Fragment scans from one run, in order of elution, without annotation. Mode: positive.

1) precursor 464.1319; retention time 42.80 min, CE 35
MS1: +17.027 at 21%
strong (>30%): 194.0600 195.0586 208.0841 209.0358 445.3557 446.1761 448.9397
medium (5-30%): 192.1849 207.1988 210.0768 211.1460 227.2161 243.2629 288.2216 296.9881 299.3179 324.1660 381.2062 396.4693 401.2739 417.3222 421.1261 427.9969 429.0455 436.3625 446.9053 453.0630 455.1320

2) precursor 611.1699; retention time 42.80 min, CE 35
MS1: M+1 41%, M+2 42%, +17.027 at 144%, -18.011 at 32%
strong (>30%): 397.2604 398.2402 448.2212 449.2634 578.2105
medium (5-30%): 195.0367 196.1546 365.2399 366.3018 368.1575 369.2103 399.3019 436.2407 437.1480 450.3647 579.3423
weak (<5%): 174.0842 236.1831 237.2071 367.2059 381.2324 592.4277 593.3867

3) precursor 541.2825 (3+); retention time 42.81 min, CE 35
strong (>30%): 736.5656
medium (5-30%): 491.3622 509.7185 525.7041 680.0692 737.4057
weak (<5%): 497.9134

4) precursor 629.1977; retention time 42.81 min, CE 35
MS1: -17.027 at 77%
strong (>30%): 223.0457 355.1577 370.9060 371.9371 593.9528 610.6335 611.3991
medium (5-30%): 207.0778 208.0938 266.9980 268.1520 341.0533 356.0956 430.0756 444.3625 445.1646 446.0599 536.6744 542.0593 545.7181 555.0476 584.0882 591.1230 593.2213 596.5671 597.5432 607.9973 613.6262

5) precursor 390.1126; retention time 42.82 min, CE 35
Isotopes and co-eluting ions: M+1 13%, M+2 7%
strong (>30%): 307.9515 372.3200
medium (5-30%): 137.0446 149.0484 266.0749 298.0324 321.8596 326.7927 335.0368 343.4036 344.3244 345.1646 371.2687 374.7652 381.2420 382.1494
weak (<5%): 165.1512 192.9305 212.0986 229.0867 250.9773 255.1934 279.2220 283.1449 331.1383 346.0038 351.2801 360.3358

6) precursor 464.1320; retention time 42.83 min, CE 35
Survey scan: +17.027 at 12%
strong (>30%): 193.1121 194.0268 195.0536 209.0484 315.3713 445.4412 446.3566
medium (5-30%): 135.1355 210.1533 285.2182 324.2064 341.7700 345.3207 358.3937 364.4435 372.2179 382.1460 402.7646 408.9472 415.0500 417.7289 418.4390 427.6801 428.7499 431.3903 441.0608 452.8299 454.5116

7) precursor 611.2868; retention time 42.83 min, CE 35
strong (>30%): 397.3334 398.2922 448.2266 449.2700
medium (5-30%): 195.1163 196.1210 236.1212 237.1195 365.2703 366.2692 369.2054 399.3455 436.2745 437.2383 450.2518 578.3134 579.2755
weak (<5%): 367.2180 368.2969 435.2159 577.6075 593.2144

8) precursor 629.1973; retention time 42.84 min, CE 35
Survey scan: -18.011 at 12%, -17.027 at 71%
strong (>30%): 355.2230 356.1331 370.9923 371.9525 593.9486 610.4002 611.4409
medium (5-30%): 206.9190 223.0520 267.0369 268.1516 415.0728 444.7339 445.8942 466.2318 523.6703 535.8813 539.0744 548.0190 557.6550 559.4019 564.7869 582.9472 583.5882 584.4637 593.2929 599.1859 608.2394

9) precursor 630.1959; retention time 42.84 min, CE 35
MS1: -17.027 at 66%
strong (>30%): 355.0681 355.9901 357.1298 371.0392 372.4126 373.1976 446.2206 446.9662 594.2363 611.2900 612.1509 613.3255
medium (5-30%): 225.1052 299.1899 430.9995 444.9630 483.0764 516.0756 517.3902 538.2937 542.6356 569.0175 572.8476 583.2458 584.3170 598.2648 601.6122 614.7950

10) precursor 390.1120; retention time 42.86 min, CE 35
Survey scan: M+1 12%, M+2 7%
strong (>30%): 307.9430 321.9649 372.3299
medium (5-30%): 119.0771 137.0031 165.1534 208.7837 211.2489 239.2687 251.2263 264.2998 265.2905 282.3170 296.9414 305.1392 306.0900 328.2878 346.2216 347.3948 348.4234 358.8136 363.1679 366.9653 371.2436 374.1269 374.9243 376.0655 382.2409

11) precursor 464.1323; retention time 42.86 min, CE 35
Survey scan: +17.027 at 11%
strong (>30%): 195.1040 209.0252 445.3182 446.3405
medium (5-30%): 173.0991 191.2012 192.1250 193.0565 194.0229 196.1331 208.0788 210.1726 210.9897 213.2522 226.9980 242.8514 298.7126 324.7217 343.8672 371.2030 408.6746 418.8118 422.8511 427.3626 428.0676 447.8438 449.3337 454.6811

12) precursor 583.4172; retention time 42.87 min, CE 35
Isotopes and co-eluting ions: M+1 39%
strong (>30%): 491.3903
medium (5-30%): 221.1769 399.2565 425.4231 565.4656
weak (<5%): 377.2023 385.2715 477.3903

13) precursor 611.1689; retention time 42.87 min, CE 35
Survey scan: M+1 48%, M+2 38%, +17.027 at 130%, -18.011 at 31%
strong (>30%): 397.1880 398.2148 448.1815 449.1638 578.2313
medium (5-30%): 195.1587 196.2097 236.1594 365.2199 366.2091 369.2528 399.2725 436.3537 437.2158 450.2347 579.2637
weak (<5%): 237.0921 368.1996 435.3896

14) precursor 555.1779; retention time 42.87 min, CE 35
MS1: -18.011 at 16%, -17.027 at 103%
strong (>30%): 534.1784 536.5452 537.4547 538.2726 539.7797 543.0725 548.6434
medium (5-30%): 379.1280 407.3594 452.2352 458.4857 462.5616 466.9849 475.0055 482.1624 491.7269 494.9277 506.8616 508.6085 509.3179 511.1298 516.9682 520.8616 526.7210 527.4767 532.9916 535.3842 543.8026

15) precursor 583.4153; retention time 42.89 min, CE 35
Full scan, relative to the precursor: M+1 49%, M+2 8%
strong (>30%): 491.3412
medium (5-30%): 221.2004 399.2856 425.4169 477.2446 565.4687
weak (<5%): 377.3431 385.2289

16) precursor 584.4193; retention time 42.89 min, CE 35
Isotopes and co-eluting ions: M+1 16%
strong (>30%): 491.3602 492.4286
medium (5-30%): 221.0883 247.2499 377.2772 385.2828 399.2778 425.3516 477.3607 565.3696 566.3840
weak (<5%): 209.1393 222.1281 235.2768 287.1606 331.2921 364.3142 400.3547 426.2688 547.3351

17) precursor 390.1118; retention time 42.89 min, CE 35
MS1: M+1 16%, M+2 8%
strong (>30%): 164.0187 251.1346 307.9158 372.1319
medium (5-30%): 136.0740 136.9340 162.8044 220.0336 260.1435 263.2541 270.7243 274.7302 298.0141 316.3289 322.1391 344.2055 346.3511 347.0203 348.7578 354.1526 361.0551 361.9128 373.3203 374.3386 375.2292 375.9799 381.1033 388.0943

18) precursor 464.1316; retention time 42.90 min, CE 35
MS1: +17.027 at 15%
strong (>30%): 194.0433 195.1059 209.0708 446.3862
medium (5-30%): 179.0615 193.1548 196.1133 206.9677 208.0625 210.1241 214.0455 225.0181 227.0659 335.6714 340.1487 377.1428 418.3977 421.2391 421.9686 427.2189 428.1870 435.8274 439.3363 445.4029 447.6840 449.0874 450.1768 455.0893

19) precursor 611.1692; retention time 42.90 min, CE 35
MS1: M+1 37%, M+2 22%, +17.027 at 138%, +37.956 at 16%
strong (>30%): 397.2509 398.2645 448.1844 449.2158
medium (5-30%): 195.0989 236.1049 365.2518 366.2950 368.1804 369.2740 399.2427 436.2219 437.1700 450.1765 578.2560 579.3188
weak (<5%): 196.1543 237.2152 593.3624

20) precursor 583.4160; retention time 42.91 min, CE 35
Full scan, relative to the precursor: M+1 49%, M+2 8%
strong (>30%): 491.3170
medium (5-30%): 221.2465 385.3047 399.2873 425.3775 565.4200
weak (<5%): 209.2139 364.2643 375.2942 377.3324 477.4152

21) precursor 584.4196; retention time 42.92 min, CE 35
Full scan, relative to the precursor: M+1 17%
strong (>30%): 491.3502 492.3926
medium (5-30%): 221.1214 377.2516 385.2427 425.2750 477.2745 565.3679 566.4867
weak (<5%): 203.0601 207.1612 209.1533 235.2710 364.2692 375.2686 399.3212 430.4119 509.3325 547.3811

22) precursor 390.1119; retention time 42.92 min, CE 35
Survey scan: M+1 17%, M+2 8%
strong (>30%): 165.2024 308.0074 371.3742 372.1435
medium (5-30%): 135.0471 137.0121 164.0247 272.9626 276.1421 284.1469 294.2486 296.8958 298.1309 309.0809 318.0441 322.0623 332.3141 344.7378 346.9034 348.2510 349.1884 360.9388 364.0327 367.6503 374.9799 375.9322 381.8074 384.1936

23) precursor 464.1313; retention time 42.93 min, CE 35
strong (>30%): 193.1479 194.1080 195.0210 208.0104 208.9901 445.4895
medium (5-30%): 196.1258 206.8874 210.0400 211.1021 226.8551 236.0893 258.3007 273.2084 274.0503 282.1187 288.0325 327.1985 364.3058 391.3459 418.4501 420.2979 436.6676 446.3753 447.2185 447.9544 448.8359 454.6953

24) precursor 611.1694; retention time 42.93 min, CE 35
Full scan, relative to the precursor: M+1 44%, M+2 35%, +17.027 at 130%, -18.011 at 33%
strong (>30%): 397.2451 398.2265 448.1688 449.1751 578.2447
medium (5-30%): 195.0950 365.2976 366.1912 368.1964 369.2521 399.2761 436.2653 437.1246 450.2748 579.3811
weak (<5%): 174.1177 196.1142 236.2054 237.1866 593.3570

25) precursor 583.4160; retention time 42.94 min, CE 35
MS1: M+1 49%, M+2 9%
strong (>30%): 491.4413
medium (5-30%): 221.1693 399.2742 425.4241 565.3268
weak (<5%): 364.2649 377.2322 385.3840 477.2823

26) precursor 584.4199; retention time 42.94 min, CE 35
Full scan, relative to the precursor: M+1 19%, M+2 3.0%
strong (>30%): 491.3064 492.3130
medium (5-30%): 221.2440 377.3244 385.3220 399.4067 425.2983 565.3490 566.4728
weak (<5%): 183.1755 203.1623 209.1542 247.2393 249.2652 275.1588 331.2818 364.1591 375.3563 378.2446 390.4338 400.3493 426.3386 443.3564 477.4180 509.5216 547.5682

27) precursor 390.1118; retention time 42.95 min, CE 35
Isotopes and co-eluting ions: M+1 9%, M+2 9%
strong (>30%): 298.0054 308.1000 321.8759 372.3540 380.9721
medium (5-30%): 136.8923 149.0593 152.8690 164.1320 251.1248 271.3347 282.1882 290.8161 296.8289 300.0400 325.3593 343.3660 348.8425 358.8698 362.1388 365.9447 369.2391 373.4179 374.0974 375.1066 375.9499 381.8279 387.9243

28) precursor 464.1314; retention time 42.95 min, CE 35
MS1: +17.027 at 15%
strong (>30%): 192.9535 194.0361 195.0651 208.1078 209.0819
medium (5-30%): 191.0912 196.1529 207.0144 210.1407 211.1497 211.9075 213.2453 226.0102 263.1634 301.9593 324.3141 352.1990 407.9391 414.1288 423.0930 426.9026 428.0404 432.1935 436.1783 441.0980 446.4227 448.4856 449.0974

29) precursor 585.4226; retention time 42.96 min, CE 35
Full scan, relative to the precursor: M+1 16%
strong (>30%): 492.3542 493.3000 566.3893
medium (5-30%): 209.2107 210.0842 221.1873 222.2791 376.3258 377.2587 378.2953 400.3291 425.5023 426.3273 427.3661 431.3561 478.4201 491.5657 548.5369 549.5266 567.5445
weak (<5%): 207.1663 208.1526 249.1727 358.3506 365.3661 387.4326 390.2023 391.4407

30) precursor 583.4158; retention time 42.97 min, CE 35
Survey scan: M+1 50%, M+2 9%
strong (>30%): 491.4142
medium (5-30%): 221.2150 385.3231 399.3904 425.3201 565.4048
weak (<5%): 209.2509 261.1828 364.2628 377.3190 477.4095

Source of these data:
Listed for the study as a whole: Allium tuberosum, Allium fistulosum x Allium tuberosum, Allium fistulosum, blank sample
Acquired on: LTQ-FT (Thermo Fisher Scientific)
Sample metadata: cultivar: Nissatonegi; tissue: leaf; organism: Allium fistulosum
Project: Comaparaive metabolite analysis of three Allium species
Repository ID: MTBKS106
